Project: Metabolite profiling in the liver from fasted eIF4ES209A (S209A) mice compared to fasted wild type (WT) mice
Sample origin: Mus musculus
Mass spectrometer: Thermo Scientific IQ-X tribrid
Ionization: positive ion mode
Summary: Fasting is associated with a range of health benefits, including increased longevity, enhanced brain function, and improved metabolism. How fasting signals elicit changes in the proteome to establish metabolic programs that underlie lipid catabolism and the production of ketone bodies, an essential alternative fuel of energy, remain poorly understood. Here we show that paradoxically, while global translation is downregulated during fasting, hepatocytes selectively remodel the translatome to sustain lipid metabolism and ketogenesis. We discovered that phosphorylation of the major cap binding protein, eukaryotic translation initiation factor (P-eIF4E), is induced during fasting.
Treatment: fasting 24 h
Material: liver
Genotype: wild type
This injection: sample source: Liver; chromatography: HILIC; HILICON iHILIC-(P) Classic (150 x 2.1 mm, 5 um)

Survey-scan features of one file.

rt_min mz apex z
12.03 84.081 4.6e6 -
12.19 320.219 7.7e5 1
12.53 234.077 8.2e5 -
12.72 257.933 3.2e6 -
12.88 122.081 1.1e6 -
12.95 234.077 6.9e5 1
13.09 144.982 9.1e5 1
13.30 250.051 7.4e5 1
13.40 84.911 2.5e6 -
13.43 86.909 1.3e6 -
13.45 84.911 2.8e6 -
13.56 94.930 5.0e6 -
13.61 232.842 8.0e5 -
13.61 314.788 6.5e5 1
13.64 176.876 8.5e6 1
13.64 94.930 6.2e6 -
13.64 298.814 2.0e6 1
13.64 96.928 1.1e6 -
13.64 354.781 6.0e5 1
13.67 216.868 2.6e6 1
13.67 338.807 9.6e5 1
13.69 160.902 1.2e7 1
13.69 282.840 2.5e6 1
13.69 78.956 1.8e6 -
13.72 144.928 8.1e6 1
13.72 200.894 3.0e6 1
13.72 266.866 1.9e6 1
13.72 184.920 1.5e6 1
13.72 322.833 1.1e6 1
13.72 306.859 7.6e5 1
13.72 250.892 6.8e5 1
13.74 94.930 4.7e6 -
13.74 128.954 2.3e6 1
14.01 171.149 8.8e5 -
14.01 120.102 7.4e5 1
14.06 158.165 8.8e5 1
14.19 144.982 8.6e5 1
14.22 247.167 7.3e5 -
14.35 136.062 9.0e5 -
14.45 123.055 2.3e6 -
14.53 250.051 9.2e5 1
14.56 268.104 6.4e5 -
15.53 104.071 1.1e6 -
16.57 122.081 1.2e6 -
16.78 90.091 6.0e5 1
17.85 171.113 1.2e6 -
